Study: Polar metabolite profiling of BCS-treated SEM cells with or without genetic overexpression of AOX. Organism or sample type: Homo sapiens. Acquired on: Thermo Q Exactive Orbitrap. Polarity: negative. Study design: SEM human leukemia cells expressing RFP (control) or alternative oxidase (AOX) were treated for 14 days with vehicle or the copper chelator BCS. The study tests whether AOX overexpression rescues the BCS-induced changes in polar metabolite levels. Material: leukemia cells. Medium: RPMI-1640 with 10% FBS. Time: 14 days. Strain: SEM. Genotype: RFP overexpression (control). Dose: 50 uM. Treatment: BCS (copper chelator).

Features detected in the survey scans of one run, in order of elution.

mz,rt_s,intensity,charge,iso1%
154.057,384,7.0e5,-,-
748.980,384,4.1e5,-,-
316.040,384,3.5e5,-,-
561.988,384,1.5e5,-,-
321.046,384,1.0e5,-,-
288.034,384,7.9e4,-,-
197.913,384,7.5e4,-,-
207.051,384,7.5e4,-,-
141.092,384,7.4e4,-,-
185.112,384,7.3e4,-,-
458.902,386,3.1e5,-,-
509.033,386,6.5e4,-,-
353.007,386,5.3e5,1,16
187.022,386,3.2e5,-,-
362.969,386,2.5e5,-,-
715.015,386,1.6e5,-,-
781.954,386,1.5e5,-,-
146.025,386,1.4e5,-,-
770.963,386,1.3e5,-,-
288.041,386,7.2e4,-,-
290.012,386,6.3e4,-,-
156.996,386,6.0e4,-,-
217.020,387,9.7e5,-,-
352.015,387,7.7e5,-,-
80.780,387,3.7e5,-,-
425.988,387,2.6e5,-,-
274.997,387,2.3e5,-,-
84.332,387,2.2e5,-,-
744.987,387,1.6e5,-,-
80.779,387,1.3e5,-,-
80.891,387,1.0e5,-,-
362.808,387,9.0e4,-,-
172.025,387,8.9e4,-,-
134.025,387,8.0e4,-,-
152.985,387,7.7e4,-,-
154.995,387,7.6e4,-,-
182.989,387,7.2e4,-,-
275.131,387,7.1e4,-,-
716.018,387,7.0e4,-,-
228.205,387,6.3e4,-,-
593.977,389,4.6e5,-,-
112.988,389,7.7e5,-,-
780.952,389,3.5e5,-,-
338.015,389,2.7e5,-,-
216.030,389,1.2e5,-,-
185.082,389,1.2e5,-,-
173.082,389,8.5e4,-,-
153.990,389,8.3e4,-,-
363.173,389,7.6e4,-,-
127.040,389,7.2e4,-,-
394.912,390,2.4e5,-,-
127.004,390,7.9e4,-,-
577.003,392,1.1e5,-,-
353.017,392,9.1e4,-,-
199.134,392,7.7e4,-,-
96.009,392,7.5e4,-,-
349.014,393,7.9e4,-,-
422.003,393,5.8e4,-,-
175.025,393,8.9e5,-,-
260.993,393,7.1e5,1,15
275.979,393,6.6e5,-,-
350.976,393,6.2e5,-,-
123.999,393,5.9e5,-,-
276.987,393,5.5e5,-,-
273.976,393,5.4e5,-,-
289.037,393,5.1e5,-,-
303.974,393,5.0e5,-,-
408.059,393,4.6e5,-,-
261.980,393,3.2e5,-,-
394.756,393,2.6e5,-,-
187.042,393,2.5e5,-,-
390.048,393,2.1e5,-,-
108.003,393,2.1e5,-,-
427.054,393,2.1e5,-,-
321.001,393,2.0e5,-,-
398.957,393,1.9e5,-,-
275.029,393,1.8e5,-,-
106.996,393,1.6e5,-,-
395.169,393,1.3e5,-,-
297.153,393,9.3e4,-,-
294.179,393,8.8e4,-,-
427.939,393,7.6e4,-,-
159.103,393,7.3e4,-,-
172.958,393,7.0e4,-,-
207.023,393,6.9e4,-,-
156.001,393,6.9e4,-,-
213.150,393,6.9e4,-,-
277.943,393,6.8e4,-,-
153.946,393,6.2e4,-,-
337.022,395,2.3e5,-,-
200.986,395,9.6e4,-,-
185.987,395,8.9e4,-,-
233.015,395,7.2e4,-,-
459.905,395,6.9e4,-,-
564.022,395,6.4e4,-,-
458.981,395,6.2e4,-,-
197.996,396,1.3e5,-,-
385.978,396,6.7e4,-,-
171.139,398,5.4e5,-,-
736.996,398,8.8e4,-,-
117.056,398,6.9e4,-,-
750.979,398,6.7e4,-,-
166.015,399,1.4e5,-,-
197.978,399,1.3e5,-,-
749.983,399,1.2e5,-,-
159.015,399,6.9e4,-,-
185.112,399,6.3e4,-,-
699.021,401,1.4e5,-,-
384.975,401,4.0e5,-,-
334.996,401,1.0e5,-,-
197.979,401,9.6e4,-,-
103.040,401,8.1e4,-,-
134.025,401,5.8e4,-,-
279.233,402,8.4e4,-,-
142.999,402,1.1e6,-,-
731.005,402,7.9e4,-,-
721.002,404,1.4e5,-,-
129.030,405,6.8e4,-,-
116.983,405,6.7e4,-,-
201.981,405,6.5e4,-,-
84.332,405,6.1e4,-,-
334.975,408,6.5e4,-,-
121.029,408,1.1e6,-,-
802.933,408,6.7e4,-,-
372.994,408,6.7e4,-,-
225.150,408,6.6e4,-,-
131.071,410,9.4e4,-,-
113.024,410,7.6e4,-,-
142.999,412,1.3e6,-,-
87.009,412,4.9e5,-,-
122.033,412,8.6e4,-,-
172.142,412,6.3e4,-,-
169.098,412,6.2e4,-,-
197.977,415,1.1e5,-,-
143.108,416,8.6e5,-,-
394.992,416,1.1e5,-,-
115.040,418,4.2e5,-,-
527.043,418,1.2e5,-,-
335.038,418,9.1e4,-,-
197.996,418,9.1e4,-,-
145.087,418,6.3e4,-,-
390.981,418,6.2e4,-,-
100.012,418,5.9e4,-,-
236.005,419,2.3e5,-,-
254.015,419,1.1e6,1,8
87.009,419,4.9e5,-,-
226.996,419,2.1e5,-,-
209.003,419,1.3e5,-,-
174.992,419,9.3e4,-,-
135.045,419,7.3e4,-,-
518.016,419,6.4e4,-,-
348.029,420,7.5e4,-,-
128.035,421,7.0e5,-,-
509.033,421,1.0e5,-,-
132.982,421,8.8e4,-,-
103.004,421,7.8e4,-,-
100.004,421,7.6e4,-,-
173.118,421,6.7e4,-,-
255.012,421,6.2e4,-,-
99.009,422,1.2e6,-,-
121.029,422,1.2e6,-,-
112.988,422,6.1e5,1,6
228.993,422,8.2e4,-,-
203.023,422,7.7e4,-,-
170.008,422,6.7e4,-,-
365.036,423,1.0e6,-,-
347.026,423,6.5e5,-,-
364.052,423,1.6e5,-,-
356.999,424,2.7e5,-,-
141.017,424,1.3e5,-,-
124.988,424,8.7e4,-,-
159.103,424,7.4e4,-,-
355.052,425,4.7e5,1,12
584.977,425,1.1e5,-,-
320.062,425,1.0e6,1,8
302.052,425,7.3e5,1,16
201.025,425,5.1e5,-,-
163.025,425,5.0e5,-,-
87.009,425,4.9e5,-,-
143.071,425,2.5e5,-,-
122.025,425,2.4e5,-,-
366.040,425,1.6e5,-,-
337.041,425,1.6e5,-,-
217.003,425,8.8e4,-,-
319.078,425,8.4e4,-,-
72.993,425,8.3e4,-,-
379.015,425,8.0e4,-,-
112.012,425,7.1e4,-,-
217.083,425,6.9e4,-,-
189.004,427,6.8e5,-,-
350.056,427,1.1e5,-,-
342.983,427,1.1e5,-,-
338.073,427,1.0e5,-,-
150.017,427,8.0e4,-,-
402.946,427,7.7e4,-,-
159.066,427,7.6e4,-,-
99.045,427,6.7e4,-,-
323.062,428,4.7e5,1,11
365.187,428,1.3e5,-,-
523.022,428,9.0e4,-,-
116.072,428,1.2e6,-,-
752.976,428,1.1e6,1,32
101.024,428,1.1e6,-,-
730.991,428,8.7e5,-,-
349.053,428,7.8e5,-,-
177.040,428,5.4e5,-,-
386.972,428,4.6e5,1,16
557.019,428,4.1e5,1,27
142.014,428,3.3e5,-,-
116.035,428,3.2e5,-,-
389.013,428,2.7e5,-,-
378.988,428,2.4e5,-,-
249.062,428,2.4e5,-,-
774.960,428,2.4e5,-,-
595.976,428,2.4e5,-,-
171.066,428,2.3e5,-,-
71.014,428,2.2e5,-,-
291.008,428,2.0e5,-,-
189.040,428,2.0e5,-,-
381.969,428,1.9e5,-,-
555.003,428,1.9e5,-,-
110.025,428,1.6e5,-,-
201.113,428,1.6e5,-,-
744.988,428,1.5e5,-,-
231.051,428,1.4e5,-,-
333.046,428,1.3e5,-,-
134.049,428,1.3e5,-,-
331.042,428,1.2e5,-,-
382.964,428,1.2e5,-,-
291.035,428,9.8e4,-,-
639.073,428,8.4e4,-,-
651.092,428,7.4e4,-,-
161.045,428,6.7e4,-,-
141.019,428,6.5e4,-,-
227.092,428,5.9e4,-,-
381.031,429,2.5e5,-,-
340.991,429,2.2e5,-,-
365.946,429,9.5e4,-,-
119.035,430,1.2e6,-,-
120.999,430,9.5e5,-,-
593.959,430,7.5e5,1,26
229.986,430,5.0e5,-,-
259.977,430,4.2e5,-,-
760.967,430,3.4e5,-,-
122.007,430,3.3e5,-,-
782.949,430,3.2e5,1,48
91.249,430,2.6e5,-,-
203.019,430,2.5e5,-,-
368.982,430,2.1e5,-,-
114.019,430,2.0e5,-,-
187.025,430,1.7e5,-,-
275.041,430,1.7e5,-,-
288.975,430,1.2e5,-,-
126.020,430,1.1e5,-,-
74.025,430,1.1e5,-,-
439.045,430,9.6e4,-,-
287.041,430,9.1e4,-,-
274.057,430,8.6e4,-,-
140.986,430,8.5e4,-,-
187.061,430,6.0e4,-,-
565.005,431,6.7e5,1,26
322.004,431,3.5e5,-,-
292.011,431,3.0e5,-,-
390.048,431,2.7e5,-,-
231.014,431,2.4e5,-,-
363.039,431,2.0e5,-,-
564.008,431,1.7e5,-,-
127.004,431,1.7e5,-,-
423.059,431,1.4e5,-,-
137.024,431,1.2e5,-,-
533.984,431,1.2e5,-,-
117.075,431,1.1e5,-,-
127.076,431,9.8e4,-,-
389.053,431,9.0e4,-,-
125.002,431,8.5e4,-,-
293.996,431,7.8e4,-,-
345.024,431,6.9e4,-,-
247.046,431,6.1e4,-,-
319.048,432,1.9e5,-,-
579.001,432,1.7e5,-,-
431.095,432,1.2e5,-,-
123.999,433,1.3e6,-,-
260.993,433,1.1e6,-,-
241.020,433,8.3e5,-,-
276.987,433,5.8e5,-,-
122.991,433,5.6e5,-,-
275.979,433,5.6e5,-,-
153.992,433,4.9e5,-,-
197.030,433,4.4e5,-,-
322.996,433,2.9e5,-,-
110.991,433,2.9e5,-,-
398.957,433,2.9e5,-,-
416.947,433,2.7e5,-,-
334.990,433,2.6e5,-,-
425.003,433,2.3e5,-,-
228.012,433,2.1e5,-,-
518.962,433,1.8e5,-,-
408.060,433,1.8e5,-,-
130.039,433,1.7e5,-,-
232.006,433,1.7e5,-,-
270.101,433,1.7e5,-,-
296.476,433,1.6e5,-,-
165.067,433,1.6e5,-,-
217.016,433,1.2e5,-,-
197.045,433,1.2e5,-,-
207.051,433,1.1e5,-,-
157.051,433,1.1e5,-,-
125.994,433,1.1e5,-,-
219.015,433,1.0e5,-,-
273.072,433,9.5e4,-,-
407.028,433,8.8e4,-,-
96.009,433,8.6e4,-,-
385.089,433,8.1e4,-,-
221.154,433,6.5e4,-,-
229.083,433,5.9e4,-,-
409.043,434,7.1e5,1,15
406.992,434,3.8e5,1,24
373.022,434,1.9e5,-,-
502.980,434,1.2e5,-,-
387.821,434,1.1e5,-,-
365.181,434,9.6e4,-,-
335.059,434,7.7e4,-,-
493.063,434,7.1e4,-,-
152.996,434,1.3e6,-,-
150.002,434,5.8e5,-,-
115.003,434,3.9e5,-,-
187.098,434,3.0e5,-,-
318.932,434,2.2e5,-,-
151.026,434,2.1e5,-,-
241.035,434,1.5e5,-,-
274.481,434,1.2e5,-,-
250.145,434,9.5e4,-,-
141.092,434,7.7e4,-,-
371.974,434,7.6e4,-,-
245.039,435,3.9e5,1,15
525.045,435,1.1e5,-,-
402.107,435,7.7e4,-,-
94.980,436,1.2e6,-,-
126.905,436,6.7e5,-,-
185.118,436,9.8e4,-,-
298.003,436,8.6e4,-,-
209.003,436,8.2e4,-,-
386.054,436,6.5e4,-,-
389.819,436,6.5e4,-,-
619.040,436,6.1e4,-,-
143.108,437,1.0e6,-,-
115.076,437,7.3e5,-,-
405.028,437,5.0e5,-,-
112.988,437,5.0e5,-,-
294.993,437,3.3e5,-,-
367.006,437,3.3e5,-,-
145.051,437,1.3e5,-,-
169.087,437,1.0e5,-,-
173.082,437,7.6e4,-,-
281.028,437,7.3e4,-,-
135.045,437,6.8e4,-,-
291.035,437,6.6e4,-,-
343.029,438,1.2e5,-,-
423.039,438,7.6e4,-,-
113.024,439,1.0e5,-,-
201.981,439,9.1e4,-,-
86.025,439,8.0e4,-,-
177.092,439,7.9e4,-,-
382.983,439,7.1e4,-,-
113.061,439,6.9e4,-,-
118.030,439,6.4e4,-,-
199.134,439,6.3e4,-,-
207.023,439,6.1e4,-,-
120.070,440,9.9e5,-,-
124.022,440,2.7e5,-,-
372.971,440,2.4e5,-,-
158.127,440,1.2e5,-,-
335.043,440,7.9e4,-,-
507.035,440,7.1e4,-,-
200.174,440,6.9e4,-,-
138.002,442,8.9e5,-,-
461.074,442,8.3e5,-,-
115.059,442,3.5e5,-,-
215.019,442,1.6e5,-,-
398.958,443,1.3e6,-,-
233.982,443,1.2e6,-,-
277.995,443,1.1e6,-,-
273.999,443,6.6e5,-,-
228.013,443,6.3e5,-,-
330.046,443,5.4e5,-,-
458.903,443,3.3e5,-,-
245.014,443,8.6e4,-,-
122.991,443,1.3e6,-,-
155.000,443,1.3e6,-,-
110.991,443,1.3e6,-,-
362.993,443,7.6e5,-,-
275.013,443,7.6e5,1,10
625.951,443,4.8e5,-,-
178.992,443,4.7e5,-,-
416.946,443,4.0e5,-,-
136.040,443,3.1e5,-,-
106.996,443,3.1e5,-,-
220.179,443,2.7e5,-,-
148.994,443,2.5e5,-,-
164.989,443,1.9e5,-,-
